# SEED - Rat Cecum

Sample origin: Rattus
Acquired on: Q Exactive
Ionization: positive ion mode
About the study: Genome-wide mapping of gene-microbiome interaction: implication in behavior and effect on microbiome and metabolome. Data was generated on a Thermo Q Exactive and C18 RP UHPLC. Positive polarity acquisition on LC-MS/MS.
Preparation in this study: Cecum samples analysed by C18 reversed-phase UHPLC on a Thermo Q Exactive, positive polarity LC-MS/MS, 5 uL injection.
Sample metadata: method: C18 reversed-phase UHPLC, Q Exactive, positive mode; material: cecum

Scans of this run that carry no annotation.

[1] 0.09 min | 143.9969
m/z,RA
62.9295,42
84.9378,56
84.9598,1000
97.0076,91
102.9483,60
102.9704,173
119.9510,22
120.0236,282
120.9810,60
121.9662,208
122.0193,494
125.9645,43

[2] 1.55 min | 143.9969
m/z,RA
62.9295,21
78.9973,37
84.9598,1000
97.0077,133
102.9702,148
103.9555,21
117.0697,36
120.0236,353
120.9808,54
121.9661,159
122.0192,457

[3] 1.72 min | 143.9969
m/z,RA
62.9296,22
78.9971,21
84.9598,1000
97.0077,110
102.9702,152
120.0236,313
120.9808,56
121.9662,190
122.0192,519

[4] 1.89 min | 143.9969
m/z,RA
62.9295,42
78.9971,35
84.9598,1000
97.0076,133
102.0134,39
102.9702,205
120.0236,382
120.9809,51
121.9661,265
122.0192,529

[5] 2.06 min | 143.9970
m/z,RA
62.9295,65
84.9598,1000
97.0077,154
102.0129,46
102.9704,161
103.9554,44
120.0236,334
120.9810,44
121.9662,435
122.0193,543

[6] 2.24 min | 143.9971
m/z,RA
62.9295,78
78.9972,28
84.9598,1000
97.0077,158
102.0136,37
102.9703,189
103.9554,83
120.0236,503
120.9809,48
121.9662,674
122.0193,703

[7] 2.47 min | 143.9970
m/z,RA
60.9581,22
62.9294,163
78.9973,68
84.9598,1000
97.0076,183
102.0130,28
102.9703,193
103.9555,109
120.0236,551
120.9805,44
121.9662,792
122.0193,708

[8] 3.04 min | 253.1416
m/z,RA
53.9764,68
54.0431,57
76.0902,64
180.0327,75
206.1540,824
207.1573,98
234.1490,433
253.1406,1000

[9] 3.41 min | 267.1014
m/z,RA
107.0491,264
157.0610,81
207.0800,68
221.0965,331
222.1000,59
225.0917,308
249.0917,549
249.1482,131
267.0998,1000

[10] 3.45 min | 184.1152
m/z,RA
60.9581,117
79.0211,74
81.0698,271
84.9598,1000
86.0186,67
90.9174,60
93.0369,95
95.0157,456
102.9703,87
161.0990,498

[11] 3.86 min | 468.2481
m/z,RA
121.0889,20
164.0708,28
180.1019,27
225.1375,20
271.1443,31
285.1593,182
343.1651,315
344.1730,1000
345.1763,101
468.2507,223

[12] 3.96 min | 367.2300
m/z,RA
64.9778,227
70.9638,113
109.9320,140
135.0807,402
157.1005,130
224.0657,1000
255.1367,209
283.2975,125
317.1688,121
349.2168,267

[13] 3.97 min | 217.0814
m/z,RA
62.9821,64
80.9481,427
87.9773,104
90.9770,76
157.0261,1000
158.0293,224
217.0819,946

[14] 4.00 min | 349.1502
m/z,RA
55.9237,18
57.9974,22
60.0904,17
178.8245,21
224.0658,502
225.0734,291
226.0816,270
240.0590,25
257.0635,490
349.1505,1000

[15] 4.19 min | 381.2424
m/z,RA
55.0794,346
72.0810,556
85.9213,390
94.9774,392
103.9743,408
104.9798,414
107.0856,423
135.0805,1000
135.9590,420
140.0844,518
255.1391,645
289.7553,394
363.2320,829

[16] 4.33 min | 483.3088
m/z,RA
83.9673,62
90.0802,57
93.8691,70
215.7564,79
242.0791,66
301.2593,75
314.0508,74
470.2629,103
483.3075,1000

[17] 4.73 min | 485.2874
m/z,RA
64.0028,29
95.0853,30
467.2780,218
485.2846,1000

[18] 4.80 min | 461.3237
m/z,RA
75.0265,953
92.0529,297
122.0171,60
209.1316,205
218.8654,61
302.1031,65
317.2270,234
325.9914,73
335.2379,344
426.2835,105
444.2936,132
461.3249,1000

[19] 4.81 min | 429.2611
m/z,RA
93.0706,63
95.0854,92
133.1001,72
253.1975,83
262.9922,66
353.2962,79
411.2893,125
429.2585,1000

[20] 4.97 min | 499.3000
m/z,RA
50.9683,49
53.9571,53
56.9760,59
384.1484,75
414.0772,77
481.2929,129
499.2938,1000

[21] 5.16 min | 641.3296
m/z,RA
167.0283,24
205.0683,22
212.0659,347
224.0659,1000
225.0697,42
315.1671,161
336.1362,23
337.1495,561
338.1525,42
349.1499,37
431.7817,26
480.8279,29
538.0848,23
581.7873,23

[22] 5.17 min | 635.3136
m/z,RA
113.1308,60
148.9537,59
224.0596,322
272.7250,64
331.1331,77
349.1440,1000
350.1459,242
367.1545,345
456.2145,65
554.4838,68

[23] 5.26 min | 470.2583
m/z,RA
73.9641,22
80.9481,43
104.9258,22
429.2321,281
447.2413,1000
448.2474,200

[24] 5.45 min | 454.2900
m/z,RA
102.0262,54
111.0983,52
175.1467,56
185.0972,54
194.2465,45
364.3628,59
413.2669,1000
414.2724,202

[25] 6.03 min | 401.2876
m/z,RA
91.8670,12
115.0366,287
380.1441,14
383.3308,25
384.3363,16
389.6709,14
401.2876,1000

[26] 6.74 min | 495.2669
m/z,RA
52.9207,52
167.0651,64
246.1609,69
276.7520,72
302.2252,57
335.9666,71
411.1986,105
413.2128,385
431.2246,1000
432.2292,116
449.2347,891
450.2404,94
467.2424,121
472.2496,129

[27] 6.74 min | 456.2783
m/z,RA
80.9480,827
203.9343,77
322.8197,85
415.2518,309
433.2624,1000
434.2655,126
451.2737,521
452.2773,115

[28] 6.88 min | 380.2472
m/z,RA
81.0703,32
95.0855,28
97.1007,24
111.0435,23
123.0440,1000
124.0475,129
137.0600,23
148.9767,25
163.0755,28
334.2812,36
339.2208,113
357.2323,111
361.2735,336
362.2772,161

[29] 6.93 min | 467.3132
m/z,RA
86.9290,30
105.9939,33
124.9222,34
126.0220,230
169.9725,38
252.7835,40
375.3565,45
453.9326,39
467.3127,1000

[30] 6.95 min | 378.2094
m/z,RA
60.0815,40
62.8871,46
175.9052,44
257.0847,63
335.1691,437
337.1816,1000
338.1861,160
355.1931,532
356.1945,77
378.2109,55

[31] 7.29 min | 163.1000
m/z,RA
71.9294,31
72.9374,375
90.9477,95
100.0244,137
105.0334,119
112.9666,34
113.9637,1000
118.0349,24
122.0716,33
123.0791,28
131.9742,310
140.9727,53
147.0920,27
163.0977,862

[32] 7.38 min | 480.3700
m/z,RA
87.0753,56
228.0432,71
230.0899,58
292.2243,255
356.7196,72
480.3653,1000

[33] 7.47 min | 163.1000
m/z,RA
72.9373,312
79.0541,29
90.9476,115
95.0859,34
100.0244,114
105.0335,116
107.0856,41
113.9637,937
121.1019,42
122.0712,65
123.0791,42
131.9740,325
140.9734,34
163.0978,1000

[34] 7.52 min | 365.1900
m/z,RA
181.9106,48
236.8385,54
279.1031,102
281.1204,227
299.1313,208
301.1459,1000
308.8725,59
319.1569,672

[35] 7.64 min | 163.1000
m/z,RA
72.9374,254
82.0138,32
90.9476,112
100.0244,105
105.0335,59
108.9584,27
113.9636,992
121.1006,27
122.0715,50
123.0789,31
123.0919,30
131.9743,296
140.9722,37
163.0976,1000

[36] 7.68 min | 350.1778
m/z,RA
74.9996,51
75.9594,57
307.1346,471
309.1507,1000
310.1539,113
325.1432,61
327.1612,787
328.1643,80

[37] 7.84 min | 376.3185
m/z,RA
74.9529,39
185.9314,40
188.1028,38
214.2284,40
290.0962,49
333.1496,84
335.1659,1000
336.1682,176
376.3197,451

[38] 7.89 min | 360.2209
m/z,RA
56.9651,29
76.0663,23
128.8601,25
202.8014,21
319.1943,999
320.1976,144
337.2047,1000
338.2078,117
342.2138,44

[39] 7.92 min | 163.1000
m/z,RA
72.9374,198
81.0701,28
90.9477,102
100.0242,38
105.0335,39
107.0854,37
113.9637,830
121.1006,26
122.0713,62
123.0790,29
131.9744,286
136.0863,41
140.9722,25
163.0977,1000

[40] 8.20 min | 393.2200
m/z,RA
307.1360,168
309.1494,269
311.1674,172
327.1600,85
329.1769,1000
330.1806,93
347.1871,293
348.1896,54

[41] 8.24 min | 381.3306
m/z,RA
129.0478,118
141.1885,67
145.0427,64
183.9704,71
379.2770,68
381.3315,1000

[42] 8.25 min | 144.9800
m/z,RA
62.9295,170
103.9556,144
121.9661,1000
144.9821,45

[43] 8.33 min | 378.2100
m/z,RA
72.9376,43
90.9482,22
192.2033,21
257.0842,41
331.1349,35
333.1521,84
335.1673,464
336.1718,29
337.1822,1000
338.1863,113
353.1778,44
355.1928,615
356.1975,95
378.2107,31

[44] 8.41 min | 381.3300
m/z,RA
68.9810,59
84.8685,51
129.0480,138
145.0430,141
185.0373,64
191.0027,72
217.8485,55
340.1872,64
341.1796,78
359.6812,59
381.3312,1000

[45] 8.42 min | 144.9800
m/z,RA
62.9295,191
103.9556,141
121.9662,1000
144.9823,47

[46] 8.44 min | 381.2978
m/z,RA
120.1326,508
129.0482,729
145.0424,1000
238.7624,608

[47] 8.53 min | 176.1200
m/z,RA
50.0569,45
66.0402,48
104.0490,62
135.0439,107
135.0551,71
135.0663,68
136.0877,74
136.0997,95
153.9371,132
176.1185,1000

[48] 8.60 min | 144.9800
m/z,RA
62.9295,182
103.9556,116
121.9662,1000
144.9823,48

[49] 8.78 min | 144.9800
m/z,RA
62.9295,206
103.9556,126
121.9662,1000
144.9821,47

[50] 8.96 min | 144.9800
m/z,RA
62.9295,190
103.9556,125
121.9662,1000
144.9823,40

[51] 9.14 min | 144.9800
m/z,RA
62.9295,187
103.9556,130
121.9662,1000
144.9822,53

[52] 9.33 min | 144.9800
m/z,RA
62.9295,175
103.9556,138
121.9662,1000
144.9821,38

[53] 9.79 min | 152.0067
m/z,RA
66.9093,37
68.0499,83
70.9581,40
87.0032,54
88.0043,1000
89.0018,108
97.0096,387
100.0141,72
115.9641,194
133.9748,86
134.0604,45
138.9798,69

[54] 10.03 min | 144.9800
m/z,RA
62.9294,173
103.9555,135
121.9661,1000
144.9819,50

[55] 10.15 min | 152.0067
m/z,RA
57.0053,46
68.0498,65
88.0044,1000
89.0020,226
97.0096,542
98.0077,44
100.0140,283
109.0153,56
111.0200,92
111.0805,47
115.9642,243
133.9751,106
135.9713,55
138.9798,67

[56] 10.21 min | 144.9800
m/z,RA
62.9295,176
103.9557,116
121.9662,1000
144.9826,36

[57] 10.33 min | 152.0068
m/z,RA
76.9326,60
78.9992,105
88.0045,1000
89.0022,269
97.0096,552
100.0144,424
109.0769,71
111.0204,326
115.9645,272
133.9752,356

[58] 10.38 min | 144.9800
m/z,RA
62.9295,215
103.9556,108
120.9650,23
121.9662,1000
144.9820,37

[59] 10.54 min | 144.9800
m/z,RA
62.9295,170
103.9555,123
121.9661,1000
144.9819,50

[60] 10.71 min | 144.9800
m/z,RA
62.9295,205
103.9555,110
121.9662,1000
144.9822,37

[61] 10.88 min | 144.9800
m/z,RA
62.9295,191
103.9555,112
121.9661,1000
144.9823,43

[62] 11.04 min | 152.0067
m/z,RA
87.9128,95
88.0043,1000
88.0701,80
89.0023,216
97.0096,641
100.0141,170
111.0203,125
115.9643,211
135.0560,110

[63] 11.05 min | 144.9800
m/z,RA
62.9295,219
103.9556,125
121.9661,1000
144.9824,40

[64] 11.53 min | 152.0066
m/z,RA
68.0498,170
88.0042,1000
89.0022,355
97.0095,718
115.9642,344
133.9747,190

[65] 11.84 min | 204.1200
m/z,RA
72.9373,71
90.9476,28
112.9667,106
113.9637,1000
122.0712,67
130.9772,30
131.9742,373
154.9902,98
162.1022,28
163.0978,43
187.0983,35

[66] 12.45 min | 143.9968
m/z,RA
62.9294,70
78.9974,39
84.9598,1000
97.0075,146
102.0135,39
102.9702,197
103.9560,57
120.0235,333
120.9651,38
120.9814,47
121.9661,346
122.0191,686
125.9642,22
126.9559,53
